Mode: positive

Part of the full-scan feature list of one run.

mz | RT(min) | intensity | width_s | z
645.604 | 16.46 | 3.1e1 | 6 | -
599.534 | 16.46 | 1.7e1 | 3 | -
630.587 | 16.46 | 4.9e1 | 12 | -
575.515 | 16.46 | 3.3e1 | 6 | -
537.514 | 16.46 | 3.3e1 | 4 | -
570.468 | 16.46 | 2.8e1 | 6 | -
184.983 | 16.46 | 2.3e1 | 5 | -
483.456 | 16.46 | 1.9e1 | 5 | -
171.149 | 16.46 | 1.8e1 | 3 | -
632.603 | 16.47 | 5.7e1 | 18 | -
520.482 | 16.47 | 3.2e1 | 4 | -
103.957 | 16.47 | 3.0e1 | 16 | -
452.402 | 16.47 | 1.6e1 | 3 | -
700.664 | 16.48 | 3.2e1 | 4 | -
413.276 | 16.48 | 3.0e1 | 4 | -
508.484 | 16.48 | 2.4e1 | 6 | -
610.618 | 16.49 | 5.0e1 | 4 | -
646.621 | 16.49 | 4.7e1 | 14 | -
633.588 | 16.49 | 4.6e1 | 3 | -
357.268 | 16.49 | 3.3e1 | 6 | -
665.651 | 16.49 | 3.1e1 | 5 | -
692.716 | 16.49 | 2.8e1 | 4 | -
670.613 | 16.49 | 2.8e1 | 5 | -
510.490 | 16.49 | 2.8e1 | 4 | -
683.628 | 16.49 | 2.1e1 | 5 | -
696.640 | 16.49 | 1.7e1 | 5 | -
182.958 | 16.49 | 1.5e1 | 4 | -
679.690 | 16.50 | 2.3e1 | 5 | -
485.364 | 16.50 | 1.7e1 | 5 | -
518.468 | 16.50 | 1.4e1 | 5 | -
590.562 | 16.51 | 5.2e1 | 5 | -
644.598 | 16.51 | 4.9e1 | 5 | -
600.533 | 16.51 | 3.6e1 | 14 | -
401.291 | 16.51 | 3.6e1 | 7 | -
666.673 | 16.51 | 2.9e1 | 8 | -
694.670 | 16.51 | 2.7e1 | 4 | -
657.596 | 16.51 | 2.4e1 | 4 | -
380.336 | 16.51 | 2.2e1 | 4 | -
129.991 | 16.51 | 1.1e1 | 4 | -
624.629 | 16.52 | 5.0e1 | 3 | -
540.550 | 16.52 | 4.0e1 | 5 | -
617.574 | 16.52 | 3.7e1 | 4 | -
609.607 | 16.52 | 3.6e1 | 3 | -
526.522 | 16.52 | 3.5e1 | 13 | -
652.670 | 16.52 | 3.2e1 | 4 | -
102.129 | 16.52 | 2.9e1 | 4 | -
535.482 | 16.52 | 2.7e1 | 4 | -
560.502 | 16.52 | 2.6e1 | 6 | -
585.499 | 16.52 | 2.3e1 | 7 | -
571.449 | 16.52 | 2.0e1 | 5 | -
339.343 | 16.52 | 1.8e1 | 5 | -
544.488 | 16.52 | 1.7e1 | 5 | -
489.413 | 16.52 | 1.1e1 | 3 | -
650.647 | 16.52 | 5.0e1 | 4 | -
596.597 | 16.52 | 4.7e1 | 3 | -
559.490 | 16.52 | 2.9e1 | 8 | -
112.089 | 16.52 | 2.3e1 | 7 | -
140.998 | 16.52 | 2.2e1 | 11 | -
327.244 | 16.52 | 1.5e1 | 5 | -
619.440 | 16.52 | 1.4e1 | 5 | -
406.333 | 16.53 | 4.8e1 | 6 | -
182.192 | 16.53 | 4.7e1 | 18 | -
664.654 | 16.53 | 3.7e1 | 3 | -
661.630 | 16.53 | 2.9e1 | 3 | -
217.108 | 16.53 | 2.7e1 | 3 | -
554.559 | 16.54 | 4.7e1 | 10 | -
607.587 | 16.54 | 4.6e1 | 11 | -
391.287 | 16.54 | 2.3e1 | 3 | -
170.097 | 16.54 | 1.2e1 | 10 | -
632.592 | 16.55 | 5.0e1 | 8 | -
676.657 | 16.55 | 4.7e1 | 13 | -
671.606 | 16.55 | 2.2e1 | 5 | -
693.479 | 16.55 | 2.1e1 | 3 | -
415.308 | 16.55 | 2.0e1 | 6 | -
545.475 | 16.55 | 1.7e1 | 5 | -
284.291 | 16.55 | 1.1e1 | 4 | -
443.333 | 16.56 | 2.1e1 | 3 | -
489.341 | 16.56 | 1.8e1 | 5 | -
335.280 | 16.56 | 9.1e0 | 4 | -
596.612 | 16.57 | 4.4e1 | 4 | -
385.297 | 16.57 | 3.8e1 | 21 | -
631.583 | 16.57 | 3.8e1 | 11 | -
589.538 | 16.57 | 3.4e1 | 5 | -
534.489 | 16.57 | 3.4e1 | 4 | -
563.524 | 16.57 | 3.2e1 | 5 | -
556.571 | 16.57 | 2.4e1 | 13 | -
694.472 | 16.57 | 2.2e1 | 4 | -
521.483 | 16.57 | 2.0e1 | 3 | -
511.486 | 16.57 | 1.6e1 | 7 | -
579.555 | 16.57 | 4.1e1 | 8 | -
567.563 | 16.57 | 3.9e1 | 11 | -
536.517 | 16.57 | 3.3e1 | 3 | -
927.244 | 16.57 | 1.8e1 | 8 | -
336.314 | 16.57 | 1.2e1 | 4 | -
632.605 | 16.58 | 5.5e1 | 4 | -
146.985 | 16.58 | 3.5e1 | 5 | -
699.623 | 16.58 | 2.1e1 | 6 | -
171.153 | 16.58 | 1.6e1 | 5 | -
622.625 | 16.59 | 5.8e1 | 12 | -
630.595 | 16.59 | 4.2e1 | 4 | -
575.512 | 16.59 | 3.3e1 | 6 | -
401.294 | 16.59 | 3.2e1 | 7 | -
546.491 | 16.59 | 2.8e1 | 4 | -
613.525 | 16.59 | 2.5e1 | 8 | -
528.543 | 16.59 | 2.1e1 | 11 | -
102.092 | 16.59 | 1.7e1 | 12 | -
327.247 | 16.59 | 1.6e1 | 6 | -
593.576 | 16.60 | 5.0e1 | 9 | -
616.573 | 16.60 | 4.7e1 | 4 | -
429.318 | 16.60 | 3.4e1 | 4 | -
523.498 | 16.60 | 2.7e1 | 10 | -
522.491 | 16.61 | 3.9e1 | 6 | -
617.464 | 16.61 | 3.5e1 | 4 | -
217.109 | 16.61 | 2.9e1 | 6 | -
689.669 | 16.61 | 1.8e1 | 4 | -
124.090 | 16.61 | 1.7e1 | 8 | -
596.596 | 16.62 | 5.6e1 | 7 | -
565.538 | 16.62 | 4.2e1 | 8 | -
399.306 | 16.62 | 3.6e1 | 4 | -
682.642 | 16.62 | 2.4e1 | 5 | -
624.629 | 16.63 | 5.1e1 | 9 | -
652.659 | 16.63 | 4.6e1 | 5 | -
591.549 | 16.63 | 3.9e1 | 7 | -
561.511 | 16.63 | 3.0e1 | 5 | -
487.362 | 16.63 | 2.8e1 | 7 | -
585.504 | 16.63 | 2.3e1 | 7 | -
630.577 | 16.63 | 4.9e1 | 5 | -
549.514 | 16.63 | 3.0e1 | 9 | -
626.644 | 16.63 | 2.5e1 | 3 | -
747.554 | 16.63 | 1.6e1 | 5 | -
560.509 | 16.64 | 3.5e1 | 4 | -
510.506 | 16.64 | 3.4e1 | 4 | -
684.628 | 16.64 | 2.4e1 | 3 | -
675.636 | 16.64 | 2.1e1 | 6 | -
506.462 | 16.64 | 2.1e1 | 10 | -
804.614 | 16.64 | 8.1e0 | 4 | -
650.650 | 16.65 | 5.4e1 | 5 | -
562.527 | 16.65 | 5.1e1 | 7 | -
578.548 | 16.65 | 4.9e1 | 5 | -
540.550 | 16.65 | 4.2e1 | 6 | -
581.572 | 16.65 | 4.1e1 | 9 | -
574.518 | 16.65 | 3.5e1 | 4 | -
522.500 | 16.65 | 2.9e1 | 3 | -
556.433 | 16.65 | 1.3e1 | 3 | -
173.077 | 16.65 | 9.1e0 | 5 | -
568.567 | 16.66 | 4.8e1 | 7 | -
664.664 | 16.66 | 4.0e1 | 4 | -
615.555 | 16.66 | 3.6e1 | 4 | -
690.676 | 16.66 | 3.4e1 | 6 | -
670.631 | 16.66 | 2.8e1 | 4 | -
544.467 | 16.66 | 2.5e1 | 4 | -
673.638 | 16.66 | 2.2e1 | 4 | -
550.523 | 16.67 | 4.9e1 | 6 | -
605.571 | 16.67 | 4.5e1 | 9 | -
628.566 | 16.67 | 3.5e1 | 2 | -
535.494 | 16.67 | 2.6e1 | 8 | -
112.090 | 16.67 | 2.0e1 | 6 | -
442.328 | 16.67 | 7.2e0 | 5 | -
632.607 | 16.68 | 5.1e1 | 9 | -
635.623 | 16.68 | 3.8e1 | 7 | -
217.106 | 16.68 | 2.9e1 | 6 | -
661.628 | 16.68 | 2.4e1 | 4 | -
547.488 | 16.68 | 2.3e1 | 8 | -
643.598 | 16.68 | 2.3e1 | 4 | -
380.332 | 16.68 | 2.1e1 | 6 | -
765.527 | 16.68 | 1.6e1 | 3 | -
533.361 | 16.68 | 1.6e1 | 5 | -
715.192 | 16.68 | 1.5e1 | 6 | -
764.516 | 16.68 | 1.4e1 | 4 | -
102.077 | 16.68 | 1.4e1 | 6 | -
743.691 | 16.68 | 1.1e1 | 4 | -
578.556 | 16.68 | 5.6e1 | 3 | -
646.617 | 16.68 | 4.9e1 | 7 | -
397.328 | 16.68 | 2.1e1 | 4 | -
167.035 | 16.69 | 5.6e1 | 5 | -
652.644 | 16.69 | 3.5e1 | 4 | -
672.640 | 16.69 | 3.1e1 | 8 | -
643.590 | 16.69 | 2.8e1 | 7 | -
129.992 | 16.69 | 1.7e1 | 5 | -
331.213 | 16.69 | 1.2e1 | 4 | -
632.591 | 16.70 | 4.6e1 | 5 | -
676.663 | 16.70 | 3.6e1 | 7 | -
692.673 | 16.70 | 3.4e1 | 4 | -
146.984 | 16.70 | 3.2e1 | 4 | -
629.562 | 16.70 | 2.7e1 | 4 | -
520.481 | 16.70 | 2.4e1 | 5 | -
716.686 | 16.70 | 2.3e1 | 3 | -
113.137 | 16.70 | 1.1e1 | 2 | -
146.980 | 16.71 | 3.6e1 | 7 | -
684.640 | 16.71 | 1.8e1 | 3 | -
484.488 | 16.71 | 1.2e1 | 6 | -
658.614 | 16.73 | 3.7e1 | 2 | -
665.454 | 16.73 | 1.7e1 | 5 | -
566.558 | 16.74 | 5.8e1 | 6 | -
618.583 | 16.74 | 5.5e1 | 6 | -
611.186 | 16.74 | 5.3e1 | 5 | -
621.609 | 16.74 | 4.5e1 | 13 | -
561.500 | 16.74 | 3.1e1 | 4 | -
626.202 | 16.74 | 1.4e1 | 4 | -
730.714 | 16.74 | 1.3e1 | 5 | -
